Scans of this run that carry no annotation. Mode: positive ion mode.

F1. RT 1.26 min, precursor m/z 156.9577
89.9804 (9), 97.9954 (64), 98.9952 (13), 107.0003 (72), 107.0871 (9), 107.9981 (20), 108.9986 (11), 113.9635 (21), 116.0061 (100), 117.0043 (29), 121.0199 (9), 124.9708 (13), 125.0130 (14), 125.9763 (8), 128.9497 (9), 133.0309 (9), 134.9754 (10), 137.0021 (41), 138.9560 (9), 140.0562 (9), 142.9898 (10), 146.0077 (36)

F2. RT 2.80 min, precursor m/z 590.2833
187.0994 (10), 190.1032 (15), 215.0831 (24), 228.1682 (19), 229.1553 (100), 247.0981 (10), 259.1649 (10), 262.1422 (10), 272.1661 (16), 293.1254 (11), 317.1303 (25), 317.1619 (20), 318.1374 (11), 334.1581 (22), 406.1306 (16), 427.4568 (13), 452.2148 (10), 457.1377 (10), 459.2014 (12), 562.8010 (11), 573.9848 (10), 588.2299 (10)

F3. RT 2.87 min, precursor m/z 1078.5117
224.1371 (5), 269.1599 (6), 270.1509 (9), 272.1612 (15), 295.1799 (5), 317.1228 (4), 321.1857 (5), 334.1539 (5), 349.1904 (14), 350.1951 (5), 369.2135 (100), 370.2136 (16), 446.2352 (5), 459.2080 (5), 587.2913 (4), 682.3279 (10), 710.3241 (14), 711.3312 (8), 717.3887 (9), 718.4116 (5), 779.3784 (6), 808.4138 (4)

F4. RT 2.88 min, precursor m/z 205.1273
63.9305 (8), 70.1008 (7), 74.9770 (7), 103.0559 (10), 133.0308 (7), 140.0702 (10), 149.0573 (7), 151.0271 (8), 157.0042 (8), 166.0539 (8), 166.9554 (7), 173.0718 (8), 175.0912 (10), 178.0001 (9), 178.1194 (54), 179.0478 (10), 179.1209 (8), 180.9919 (8), 184.0410 (10), 196.1360 (7), 198.9998 (9), 205.1303 (100)

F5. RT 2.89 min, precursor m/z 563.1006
253.1710 (22), 264.0294 (17), 283.1557 (24), 321.1893 (23), 329.0782 (18), 335.1777 (15), 337.2226 (21), 351.1346 (15), 420.1592 (15), 433.1538 (15), 434.1246 (100), 435.1327 (68), 435.2233 (34), 436.1251 (23), 446.1151 (16), 467.2007 (18), 559.2601 (15), 559.7612 (15), 560.1924 (23), 560.2492 (34), 560.3620 (18), 561.2076 (18)

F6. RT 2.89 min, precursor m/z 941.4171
178.2232 (44), 185.0955 (45), 218.7997 (43), 272.1656 (59), 275.1089 (42), 369.2159 (100), 370.2177 (66), 371.1446 (46), 371.2158 (43), 400.2029 (42), 500.2145 (43), 584.9363 (46), 588.5906 (44), 601.6365 (47), 613.2964 (62), 813.8481 (45), 824.3464 (43), 870.7357 (48), 920.4789 (63), 923.4285 (79), 924.4386 (48), 938.4426 (43)

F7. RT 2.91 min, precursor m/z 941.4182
249.0759 (44), 281.1831 (44), 315.1656 (74), 355.2040 (50), 357.0519 (48), 369.2050 (79), 369.2413 (44), 417.2229 (50), 448.2278 (45), 492.7141 (44), 527.2322 (45), 564.1940 (44), 577.2311 (44), 635.2803 (46), 863.2753 (44), 867.4028 (46), 882.2667 (46), 923.5894 (48), 924.4044 (100), 937.4255 (65), 938.3032 (56), 939.8218 (44)

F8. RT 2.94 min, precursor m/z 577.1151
155.0874 (7), 182.0279 (11), 190.0121 (7), 200.0424 (9), 224.1627 (9), 253.1636 (10), 274.1230 (6), 278.0427 (20), 279.0494 (11), 376.0853 (19), 377.0816 (7), 378.0862 (15), 407.0412 (7), 448.1435 (100), 449.1448 (24), 461.0810 (11), 533.1312 (8), 533.5580 (7), 535.7394 (7), 553.7390 (6), 557.2665 (8), 575.2349 (10)

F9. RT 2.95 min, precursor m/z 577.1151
182.0263 (29), 200.0387 (30), 210.1519 (14), 224.1638 (11), 278.0466 (36), 321.0371 (14), 334.0736 (12), 353.1855 (12), 376.0820 (40), 377.0811 (13), 378.0970 (11), 390.0920 (12), 406.1320 (16), 426.1246 (11), 448.1401 (100), 449.1472 (66), 507.0992 (12), 533.1320 (23), 541.2309 (14), 574.2152 (14), 574.3364 (14), 575.2462 (14)

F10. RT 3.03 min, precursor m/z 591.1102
113.1475 (13), 121.1097 (13), 150.0376 (17), 153.9980 (19), 160.0213 (17), 172.0079 (20), 172.0680 (13), 178.0328 (23), 190.0190 (30), 196.0436 (100), 197.0475 (20), 214.0535 (100), 215.0570 (15), 321.1978 (20), 378.0746 (34), 380.0720 (14), 402.1131 (20), 432.1464 (16), 520.0611 (18), 521.0476 (13), 573.1187 (17), 579.3092 (17)

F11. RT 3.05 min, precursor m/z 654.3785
173.9790 (4), 224.1654 (14), 225.1871 (5), 241.0691 (5), 255.0842 (50), 256.0912 (7), 368.1670 (11), 382.1838 (29), 383.1876 (11), 431.0605 (5), 465.2068 (5), 495.2678 (100), 496.2702 (27), 497.2668 (5), 505.6054 (5), 533.6315 (5), 556.7028 (5), 564.3078 (5), 570.1809 (5), 651.0742 (5), 651.2417 (6), 651.3273 (5)

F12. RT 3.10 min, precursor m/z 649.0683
168.1020 (30), 212.0009 (84), 214.0529 (30), 252.0282 (23), 263.0758 (23), 329.2086 (23), 341.2039 (25), 352.0403 (29), 380.1091 (33), 382.1977 (29), 388.1187 (30), 400.0578 (73), 401.0730 (25), 424.1005 (100), 425.2748 (28), 426.0930 (97), 441.3029 (25), 448.2032 (23), 495.2744 (36), 606.2252 (34), 615.1066 (37), 647.2173 (31)

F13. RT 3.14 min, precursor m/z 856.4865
164.1074 (59), 224.1286 (45), 261.1587 (43), 289.1569 (59), 307.1692 (43), 339.1936 (66), 377.2434 (100), 378.2468 (53), 405.2395 (27), 444.2920 (28), 474.2956 (97), 475.3040 (47), 502.2945 (90), 503.2927 (45), 518.3231 (29), 615.3704 (54), 616.3748 (49), 727.4233 (32), 728.4213 (29), 745.4255 (53), 746.4320 (28), 853.4280 (40)

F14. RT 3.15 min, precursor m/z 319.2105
104.0572 (50), 105.0313 (56), 105.0696 (64), 147.9853 (41), 151.1471 (37), 152.0784 (47), 156.1725 (41), 162.9753 (76), 171.9714 (35), 173.1113 (35), 191.1805 (36), 194.1087 (38), 195.9487 (36), 202.0540 (41), 216.1578 (59), 240.9889 (63), 242.9816 (50), 259.1234 (43), 287.1116 (41), 292.1672 (41), 301.2534 (38), 317.2563 (100)

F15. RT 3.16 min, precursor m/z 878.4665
129.0757 (63), 192.1063 (84), 202.1174 (60), 207.1309 (72), 326.1714 (85), 338.2032 (69), 362.1664 (65), 369.2457 (63), 372.2732 (67), 420.7270 (63), 446.2123 (70), 446.2754 (72), 493.2411 (63), 535.2193 (80), 638.6669 (69), 641.3439 (98), 678.1595 (72), 687.3979 (79), 769.3912 (63), 804.4116 (62), 861.3011 (100), 867.9786 (65)

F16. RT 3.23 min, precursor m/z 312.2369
105.0723 (38), 106.9924 (43), 109.0797 (37), 137.1065 (40), 192.1394 (46), 206.1638 (100), 220.9988 (37), 221.1868 (43), 222.1927 (38), 231.0217 (40), 242.1647 (38), 254.1607 (44), 264.1972 (38), 271.8148 (46), 273.1585 (39), 275.2070 (47), 277.9258 (45), 283.1293 (48), 288.1581 (41), 296.2242 (39), 309.1986 (38), 310.2403 (48)

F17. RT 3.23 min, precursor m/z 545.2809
105.0698 (64), 201.0323 (55), 230.0154 (40), 245.1405 (41), 263.1326 (40), 272.9809 (38), 275.0821 (37), 318.0718 (40), 321.2120 (43), 371.1988 (38), 379.7448 (49), 387.1702 (38), 388.1802 (41), 401.1944 (37), 429.2447 (43), 443.1653 (46), 446.2586 (37), 471.2167 (100), 474.1314 (40), 498.5083 (46), 511.4359 (38), 543.3436 (49)

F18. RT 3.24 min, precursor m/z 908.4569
154.1248 (38), 164.1081 (36), 216.0970 (34), 226.0543 (39), 266.2067 (37), 325.1514 (49), 390.6703 (45), 536.2770 (36), 544.2589 (35), 569.0272 (43), 581.0863 (36), 623.8257 (37), 665.3411 (35), 678.2684 (36), 701.3502 (100), 702.3423 (52), 703.4138 (36), 733.3575 (36), 747.3882 (64), 793.2962 (36), 815.0363 (39), 905.3915 (36)

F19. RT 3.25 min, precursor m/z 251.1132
63.0362 (25), 103.0479 (21), 105.0690 (62), 114.0937 (24), 140.0751 (25), 140.1505 (22), 147.0552 (100), 148.0919 (21), 153.0667 (24), 153.1997 (19), 162.9730 (22), 163.9781 (22), 169.1357 (24), 171.0982 (20), 179.1546 (20), 180.9814 (19), 182.1426 (23), 196.0685 (20), 222.0474 (21), 224.0747 (20), 242.0652 (27), 248.0690 (20)

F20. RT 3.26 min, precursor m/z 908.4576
191.1502 (24), 252.1387 (27), 263.1661 (24), 288.1816 (25), 307.1755 (25), 355.2607 (25), 370.2100 (25), 466.1391 (28), 511.3188 (23), 565.3393 (29), 631.3060 (28), 633.3212 (34), 645.3030 (28), 701.3442 (100), 703.3486 (28), 729.3884 (25), 731.3757 (33), 747.3754 (36), 748.3938 (30), 776.3627 (27), 812.8045 (26), 905.4741 (39)

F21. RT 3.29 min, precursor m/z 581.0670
131.9725 (37), 200.0149 (24), 210.1485 (36), 252.0850 (24), 317.0947 (33), 352.0351 (31), 376.3471 (28), 396.0341 (31), 411.0509 (25), 416.1093 (31), 418.1294 (24), 429.3519 (29), 439.7071 (27), 448.7426 (24), 452.0940 (100), 453.2885 (33), 454.0878 (81), 467.3106 (24), 519.2930 (25), 533.1907 (25), 539.1171 (24), 547.1312 (24)

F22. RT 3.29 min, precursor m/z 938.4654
200.1078 (77), 291.0505 (72), 296.0632 (90), 301.1705 (87), 356.2180 (74), 369.2151 (70), 395.1637 (89), 415.3758 (82), 494.3203 (70), 531.2622 (74), 559.2231 (75), 563.1270 (79), 581.0881 (84), 590.2729 (100), 597.2662 (87), 662.2541 (93), 701.3696 (74), 734.0067 (75), 747.3890 (80), 757.1953 (79), 778.2940 (84), 893.5479 (77)

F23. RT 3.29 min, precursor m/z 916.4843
137.0946 (22), 164.1063 (95), 224.1670 (22), 229.1560 (22), 306.1663 (36), 375.2236 (32), 403.2224 (22), 433.1792 (25), 444.1924 (23), 474.2921 (35), 488.3073 (22), 502.2910 (66), 514.3160 (22), 565.6992 (23), 582.3934 (25), 677.9785 (25), 693.3941 (30), 731.2377 (21), 741.8082 (24), 801.3325 (24), 913.5024 (47), 916.4976 (100)

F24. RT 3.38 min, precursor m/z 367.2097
105.0704 (82), 119.0835 (22), 132.0892 (22), 144.0816 (25), 172.1029 (23), 182.0513 (24), 187.1131 (22), 190.0210 (23), 209.1639 (25), 213.2393 (26), 215.1105 (27), 236.1416 (100), 237.1450 (73), 257.1145 (48), 258.1272 (25), 295.2078 (24), 316.1351 (23), 325.1471 (23), 329.0606 (24), 351.2893 (24), 355.6511 (26), 365.2640 (30)

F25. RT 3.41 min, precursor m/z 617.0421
196.0369 (16), 214.0497 (16), 326.1885 (14), 328.1809 (15), 340.1532 (11), 372.2271 (11), 394.0429 (14), 405.1567 (11), 452.0937 (61), 453.0918 (20), 454.0892 (36), 461.1980 (12), 537.0800 (14), 539.3066 (13), 541.0969 (12), 580.9342 (12), 581.0776 (100), 582.0789 (21), 583.0771 (48), 584.0737 (12), 610.7994 (11), 613.4057 (11)

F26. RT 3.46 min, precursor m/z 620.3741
120.0410 (16), 211.9947 (32), 220.0960 (16), 264.1217 (13), 266.1360 (51), 267.1413 (16), 268.1384 (13), 294.1281 (13), 318.1695 (14), 352.1839 (13), 354.0277 (19), 377.2384 (15), 380.2064 (100), 381.2056 (12), 394.0894 (16), 452.0880 (18), 453.0848 (16), 454.0963 (16), 581.0776 (30), 582.0872 (16), 617.0518 (20), 618.3186 (18)

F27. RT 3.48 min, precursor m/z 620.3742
224.1646 (7), 246.1474 (5), 266.1358 (44), 267.1362 (18), 268.1440 (6), 343.9224 (5), 380.2045 (100), 381.2061 (29), 452.0904 (8), 459.3064 (5), 475.2393 (5), 489.2930 (7), 490.3037 (5), 507.3002 (11), 520.3390 (8), 563.2820 (9), 581.0816 (6), 583.0719 (9), 585.1103 (6), 617.0526 (5), 618.0488 (6), 618.3853 (5)

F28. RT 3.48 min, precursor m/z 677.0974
105.0782 (10), 195.0971 (9), 301.1866 (9), 302.1038 (9), 335.1850 (11), 375.2860 (10), 380.0697 (14), 401.0692 (9), 406.7447 (9), 416.1435 (10), 425.1147 (10), 452.1271 (100), 453.1249 (26), 454.1208 (37), 455.1293 (23), 491.3307 (19), 492.3307 (12), 581.1165 (12), 641.1375 (26), 642.1415 (11), 643.1429 (19), 675.4036 (11)

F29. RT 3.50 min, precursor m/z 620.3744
210.1513 (4), 224.1612 (4), 246.1479 (3), 266.1367 (70), 267.1379 (10), 268.1356 (4), 277.1872 (3), 368.2300 (3), 380.2048 (100), 381.2072 (30), 382.2083 (8), 412.1491 (3), 422.1242 (3), 452.0830 (3), 489.2910 (4), 493.2825 (6), 507.3072 (14), 508.3065 (8), 520.3347 (4), 617.0595 (3), 617.3082 (3), 618.0551 (7)

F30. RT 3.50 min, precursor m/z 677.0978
211.9988 (12), 264.0681 (11), 265.0720 (6), 266.1968 (5), 280.0618 (7), 368.2291 (6), 380.0695 (10), 400.0599 (9), 426.0941 (7), 452.1254 (100), 453.1302 (17), 454.1262 (37), 455.1257 (8), 491.3336 (5), 581.1155 (5), 583.1050 (5), 633.9975 (5), 641.1364 (29), 642.1349 (18), 643.1287 (12), 644.1363 (8), 646.1273 (5)

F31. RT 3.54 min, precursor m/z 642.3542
142.0300 (26), 155.0777 (22), 182.1534 (22), 257.1282 (22), 288.1195 (86), 290.1177 (23), 331.1906 (27), 399.2239 (100), 417.2344 (28), 505.2079 (23), 521.2149 (27), 549.1127 (22), 579.2087 (22), 579.7741 (28), 584.2701 (27), 585.2742 (23), 590.1136 (24), 607.2472 (31), 622.3641 (49), 632.2516 (24), 633.7525 (24), 636.3535 (27)

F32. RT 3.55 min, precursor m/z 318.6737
100.1132 (17), 152.0382 (26), 152.0691 (17), 154.0195 (27), 166.0853 (17), 167.0380 (29), 210.1501 (40), 211.1471 (17), 224.0642 (17), 224.1641 (73), 238.1129 (22), 240.9856 (38), 254.1062 (20), 256.1208 (21), 264.0863 (30), 275.1357 (27), 282.1027 (100), 283.0982 (20), 300.0249 (22), 300.1139 (42), 305.1835 (18), 317.1266 (20)

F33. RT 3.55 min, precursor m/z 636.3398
174.1262 (25), 282.0992 (30), 288.1716 (26), 290.1684 (24), 329.1751 (33), 396.0471 (27), 411.2153 (35), 425.0409 (28), 429.2231 (42), 466.1056 (35), 467.0987 (26), 468.1036 (33), 469.1060 (38), 505.2613 (27), 576.3106 (29), 595.1059 (26), 596.0985 (35), 597.0961 (80), 598.0969 (46), 599.0966 (43), 633.0634 (100), 634.0632 (35)

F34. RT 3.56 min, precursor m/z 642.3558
147.0812 (16), 224.1615 (22), 288.1167 (100), 301.1713 (16), 350.2294 (15), 398.8319 (15), 399.2204 (39), 400.2263 (20), 417.2373 (21), 418.1469 (21), 429.1746 (18), 435.6848 (15), 533.3102 (18), 540.2361 (15), 584.2489 (19), 622.3665 (36), 626.2463 (17), 626.3536 (15), 629.2859 (17), 630.3248 (16), 639.2387 (18), 640.3457 (17)

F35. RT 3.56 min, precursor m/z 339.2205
59.0237 (11), 123.9517 (9), 145.0654 (12), 166.0490 (9), 170.0481 (10), 172.0263 (9), 176.9953 (10), 177.0827 (10), 187.0586 (11), 204.1143 (9), 204.9768 (9), 209.1121 (9), 219.1740 (10), 232.1090 (10), 300.1123 (12), 309.6730 (11), 318.6805 (100), 319.1796 (37), 319.6874 (19), 328.1838 (11), 337.2298 (16), 337.2888 (9)

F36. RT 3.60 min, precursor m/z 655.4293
163.1176 (10), 174.0971 (11), 196.0396 (16), 224.0668 (10), 224.0923 (9), 242.0847 (9), 244.1302 (13), 283.1793 (27), 285.0847 (9), 301.1924 (100), 301.6712 (10), 302.1907 (9), 415.2592 (16), 416.0612 (9), 432.1686 (11), 522.1128 (9), 525.2250 (13), 543.3719 (12), 589.4553 (9), 609.2468 (9), 630.3340 (10), 652.3183 (12)

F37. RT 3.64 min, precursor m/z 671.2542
156.1365 (22), 210.1520 (20), 254.1492 (19), 377.1792 (21), 462.1466 (20), 495.2422 (24), 511.2326 (44), 525.2101 (100), 526.2750 (29), 537.8970 (20), 539.2280 (71), 545.1871 (22), 570.2418 (32), 571.2442 (34), 571.4454 (21), 572.2688 (21), 576.5762 (22), 597.2348 (36), 646.8250 (21), 651.2617 (24), 659.1683 (22), 669.4050 (22)

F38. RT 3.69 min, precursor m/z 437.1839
105.0701 (43), 242.1333 (47), 247.1701 (43), 279.9967 (46), 292.1415 (49), 302.1315 (47), 318.6560 (43), 322.0960 (53), 324.3730 (45), 349.6523 (49), 364.8606 (55), 373.9417 (47), 381.1345 (48), 393.1959 (50), 398.3153 (44), 399.2732 (49), 421.1221 (47), 422.1775 (44), 423.2987 (56), 433.7552 (48), 435.1876 (45), 435.2197 (100)

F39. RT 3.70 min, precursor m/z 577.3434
100.1113 (68), 122.0248 (65), 130.0634 (70), 168.1097 (66), 268.9806 (76), 280.1799 (66), 288.2087 (73), 294.8146 (66), 317.1266 (65), 338.9869 (75), 343.1514 (65), 392.6712 (72), 412.7272 (70), 415.0960 (68), 459.7885 (82), 466.9646 (73), 499.1553 (70), 554.1094 (66), 562.0364 (72), 563.1742 (69), 574.7911 (85), 575.2568 (100)

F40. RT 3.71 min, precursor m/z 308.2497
117.0872 (48), 151.0786 (45), 163.1422 (56), 172.0654 (58), 177.7959 (62), 190.0786 (55), 213.9460 (47), 217.1222 (46), 221.9228 (46), 225.1245 (55), 232.1393 (47), 239.1754 (51), 249.0103 (46), 260.1207 (54), 267.1427 (46), 272.1167 (48), 274.1165 (49), 285.1623 (100), 286.1547 (49), 288.2594 (52), 289.0498 (59), 300.1421 (65)

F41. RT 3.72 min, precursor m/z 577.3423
131.0937 (64), 177.0430 (54), 195.1193 (56), 198.0606 (92), 283.1527 (56), 290.1378 (54), 306.0673 (53), 307.1023 (58), 308.2578 (52), 328.1945 (63), 388.2076 (53), 402.0858 (67), 413.9897 (67), 426.6549 (67), 449.3204 (62), 451.1955 (54), 467.7735 (55), 505.2031 (100), 558.1035 (61), 570.2336 (57), 570.6947 (62), 574.8149 (61)

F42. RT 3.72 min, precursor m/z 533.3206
113.0671 (9), 136.0760 (9), 182.1157 (9), 217.0752 (8), 263.1145 (9), 280.1199 (8), 307.0758 (24), 310.2353 (10), 314.9717 (8), 368.3780 (10), 376.2042 (9), 406.1628 (8), 406.2569 (52), 422.3018 (9), 439.8198 (11), 473.7933 (9), 474.2006 (9), 485.1152 (10), 493.1969 (13), 511.0173 (9), 511.2243 (9), 533.3286 (100)

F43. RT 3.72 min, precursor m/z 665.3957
131.9176 (61), 217.1104 (69), 253.1732 (100), 318.0345 (57), 376.9071 (64), 379.1089 (65), 387.6627 (57), 420.1883 (70), 437.1900 (89), 464.2762 (56), 465.2289 (69), 477.6873 (59), 483.6872 (74), 514.2348 (76), 533.1676 (60), 568.7090 (57), 592.2619 (60), 607.7892 (66), 610.7762 (66), 662.2285 (86), 663.3038 (76), 663.3455 (71)

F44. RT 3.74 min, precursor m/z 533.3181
98.0963 (70), 166.0567 (82), 181.1259 (70), 187.0613 (77), 214.0567 (74), 250.1560 (70), 261.0878 (84), 282.1656 (91), 303.2534 (73), 318.6702 (81), 363.1708 (81), 375.2044 (100), 388.8745 (79), 391.7685 (75), 406.2430 (97), 421.1393 (79), 427.9261 (79), 474.5301 (77), 485.1984 (81), 513.8738 (74), 527.9095 (77), 531.2861 (94)

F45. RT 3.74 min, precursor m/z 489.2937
105.0334 (80), 134.0936 (100), 157.0692 (47), 178.0932 (49), 196.0963 (53), 238.1238 (67), 239.1233 (50), 239.9055 (48), 247.0981 (47), 265.1264 (46), 265.1743 (63), 273.1387 (51), 314.0223 (52), 328.0648 (45), 351.6685 (55), 381.2083 (48), 401.3837 (60), 430.7014 (50), 444.2511 (47), 458.7733 (47), 461.3218 (58), 487.2460 (79)

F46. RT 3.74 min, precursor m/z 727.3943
199.1488 (7), 215.1179 (8), 231.0943 (9), 310.2423 (9), 313.1905 (8), 343.6566 (9), 437.1922 (100), 438.1984 (60), 439.1985 (24), 440.3416 (8), 451.3265 (8), 469.2468 (8), 491.5320 (8), 569.2455 (8), 625.3228 (8), 632.7654 (8), 647.5347 (8), 657.2544 (8), 671.6705 (8), 681.4962 (7), 709.3911 (8), 725.3348 (8)

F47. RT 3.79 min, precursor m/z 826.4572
170.0637 (9), 182.1186 (30), 194.0616 (8), 252.2337 (9), 264.1244 (23), 306.1231 (9), 381.2629 (9), 437.1970 (9), 453.2572 (11), 471.2632 (13), 471.3069 (9), 488.1713 (9), 499.2601 (58), 500.2655 (14), 501.2544 (10), 540.1623 (9), 584.3126 (27), 585.3182 (19), 711.4133 (100), 712.4181 (54), 713.4195 (24), 807.3444 (9)

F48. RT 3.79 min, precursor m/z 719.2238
99.9780 (16), 194.0506 (24), 273.1422 (22), 313.0744 (16), 386.1830 (22), 437.1947 (100), 492.3357 (16), 511.2408 (45), 529.8688 (17), 533.8437 (16), 539.2303 (29), 544.2498 (16), 569.2363 (22), 569.6400 (20), 585.2497 (16), 587.2131 (23), 588.2037 (23), 597.2441 (31), 617.2618 (18), 632.2274 (43), 634.3840 (26), 659.2209 (36)

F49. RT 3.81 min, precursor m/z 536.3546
123.1200 (25), 154.0838 (52), 155.0706 (100), 164.1006 (22), 214.1966 (24), 234.0477 (24), 242.1677 (37), 243.1658 (23), 253.1100 (24), 264.1572 (26), 268.1555 (24), 278.1084 (22), 282.1682 (70), 295.2079 (35), 307.0049 (26), 390.0059 (28), 396.7085 (25), 413.9616 (24), 489.5311 (24), 533.3332 (26), 534.2175 (27), 534.3250 (51)

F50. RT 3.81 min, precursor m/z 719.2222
273.1422 (21), 316.1741 (19), 329.0932 (20), 426.2524 (19), 437.1883 (66), 438.2062 (23), 491.3343 (29), 511.2397 (30), 518.2145 (26), 519.1982 (25), 539.2233 (38), 553.2277 (29), 570.2483 (22), 587.2039 (100), 588.2023 (59), 598.2191 (25), 615.0881 (20), 627.4852 (20), 632.2305 (70), 633.2306 (35), 717.2161 (29), 717.2555 (25)

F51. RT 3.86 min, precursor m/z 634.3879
136.0412 (23), 165.1014 (16), 182.1587 (18), 228.1116 (22), 264.1222 (27), 280.1559 (54), 394.2199 (100), 395.2248 (35), 396.1932 (22), 397.2276 (17), 412.2300 (22), 452.1726 (16), 456.1298 (17), 507.2854 (17), 536.3525 (17), 544.7557 (17), 563.6796 (17), 595.0933 (20), 615.2110 (17), 631.0598 (19), 632.0698 (20), 632.2886 (26)

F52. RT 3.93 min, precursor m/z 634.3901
115.0587 (4), 210.1496 (10), 215.0508 (4), 252.1200 (7), 263.1764 (5), 272.1528 (4), 280.1516 (69), 281.1557 (19), 282.1887 (5), 295.1974 (4), 363.2238 (5), 377.2411 (9), 386.8519 (4), 394.2210 (100), 395.2235 (25), 396.2245 (9), 489.3061 (5), 507.3049 (8), 521.3240 (6), 522.3179 (6), 571.2986 (4), 616.3172 (4)

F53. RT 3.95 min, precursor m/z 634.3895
138.0565 (3), 183.0990 (4), 215.1442 (3), 252.1223 (4), 280.1537 (53), 281.1548 (17), 282.1635 (3), 339.2362 (4), 369.2079 (3), 371.2755 (3), 394.2198 (100), 395.2225 (28), 396.2147 (3), 467.3123 (5), 489.2923 (7), 507.3051 (17), 508.3026 (7), 520.2388 (5), 548.0217 (4), 596.4397 (3), 597.1058 (3), 632.4662 (3)

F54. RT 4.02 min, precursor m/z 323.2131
95.0879 (16), 162.9068 (17), 162.9754 (19), 203.1769 (16), 210.1492 (21), 220.1916 (16), 224.0954 (18), 238.1545 (19), 245.1201 (20), 259.9441 (16), 263.2023 (21), 280.9532 (16), 290.1581 (20), 294.7051 (17), 296.1199 (21), 305.2084 (100), 306.2155 (35), 306.8476 (18), 314.1260 (24), 315.1323 (21), 319.6834 (17), 321.1797 (16)

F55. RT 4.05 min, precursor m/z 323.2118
116.0685 (45), 144.0435 (45), 160.1319 (46), 160.8430 (47), 162.1227 (48), 165.0629 (45), 184.0248 (45), 195.0635 (53), 215.0476 (47), 224.1161 (53), 235.1294 (54), 261.1615 (57), 281.1899 (46), 281.9079 (47), 285.9524 (49), 301.2358 (55), 305.2053 (100), 314.1289 (58), 315.1339 (51), 316.6729 (45), 320.7196 (51), 321.1646 (63)

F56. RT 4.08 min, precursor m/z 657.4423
96.0412 (9), 154.1219 (16), 214.0506 (11), 215.0972 (8), 217.1043 (8), 222.0975 (11), 236.1637 (9), 242.0794 (8), 285.1216 (9), 285.1941 (100), 286.2020 (36), 287.2032 (12), 317.0658 (9), 317.0977 (10), 392.0950 (8), 399.2169 (12), 399.2662 (9), 400.2236 (9), 409.2003 (9), 433.0129 (8), 654.2923 (9), 655.2930 (8)

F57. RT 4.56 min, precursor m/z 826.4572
121.0682 (7), 141.1268 (9), 182.1175 (17), 276.1041 (9), 322.1853 (7), 334.9502 (9), 356.2747 (8), 359.1366 (11), 397.9266 (7), 471.2709 (10), 499.2635 (21), 500.2639 (13), 501.2613 (8), 584.3151 (29), 585.3165 (17), 681.7932 (8), 711.4155 (100), 712.4180 (41), 713.4128 (20), 714.4235 (9), 751.4348 (8), 783.9129 (7)

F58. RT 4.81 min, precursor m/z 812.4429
121.0702 (8), 199.1431 (10), 250.1086 (9), 282.0985 (8), 359.1418 (26), 400.8892 (9), 445.1868 (8), 453.2819 (8), 493.1392 (9), 499.2589 (9), 541.3254 (8), 585.3132 (10), 632.8452 (10), 633.7618 (8), 645.3887 (8), 653.3666 (8), 685.5753 (8), 697.4012 (100), 698.4032 (39), 699.3990 (21), 722.9779 (9), 749.5088 (10)

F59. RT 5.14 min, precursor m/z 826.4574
121.0660 (9), 123.1163 (11), 182.0614 (9), 182.1189 (26), 213.1579 (9), 332.1476 (10), 389.1535 (12), 404.2761 (8), 444.1889 (8), 471.2668 (19), 472.2695 (10), 497.3253 (11), 499.2619 (38), 500.2684 (16), 541.3287 (7), 584.3097 (24), 585.3183 (10), 589.7899 (10), 669.0790 (7), 711.4160 (100), 712.4197 (62), 713.4323 (20)

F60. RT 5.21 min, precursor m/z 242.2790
97.0641 (47), 132.8290 (47), 139.0006 (44), 140.1410 (63), 142.1319 (46), 146.0788 (60), 154.9982 (48), 162.9765 (100), 180.9828 (84), 181.9868 (56), 202.1541 (51), 213.9256 (54), 215.0829 (44)

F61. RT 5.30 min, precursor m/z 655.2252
188.1043 (23), 285.1961 (100), 286.2021 (39), 498.2207 (22), 518.1463 (14), 519.2111 (14), 523.1998 (47), 524.2164 (18), 524.2397 (43), 534.2365 (16), 539.2264 (47), 540.2343 (16), 541.2323 (14), 548.7954 (15), 551.2294 (35), 552.2183 (16), 553.2018 (36), 554.2155 (18), 568.2308 (43), 569.2298 (50), 595.2156 (19), 624.2384 (14)

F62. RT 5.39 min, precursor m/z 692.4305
186.0895 (16), 188.1059 (21), 254.1528 (6), 271.1754 (7), 272.1792 (7), 315.2545 (7), 318.1731 (7), 319.1810 (100), 320.1813 (30), 366.1861 (9), 369.1578 (7), 433.2295 (7), 472.3304 (7), 509.2240 (7), 521.8544 (9), 567.2958 (7), 599.5011 (7), 661.2969 (9), 688.2913 (8), 689.2828 (16), 689.4273 (7), 690.2979 (7)

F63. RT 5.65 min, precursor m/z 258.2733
141.0757 (35), 173.0223 (36), 177.0378 (46), 178.9443 (31), 178.9922 (34), 179.9707 (33), 180.9921 (43), 182.1104 (31), 189.1688 (41), 192.9459 (43), 194.9221 (28), 195.1416 (34), 208.1003 (41), 215.1064 (35), 217.9442 (34), 222.1098 (32), 237.8661 (31), 240.2688 (29), 252.9422 (43), 256.2656 (49), 256.2983 (100), 256.3200 (54)

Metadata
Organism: Cyanobacteria
MS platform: maXis
Preparation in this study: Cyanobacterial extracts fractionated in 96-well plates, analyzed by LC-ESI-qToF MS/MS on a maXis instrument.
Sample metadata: method: LC-ESI-qToF MS/MS, maXis
Title: Cyanobacteria
Accession: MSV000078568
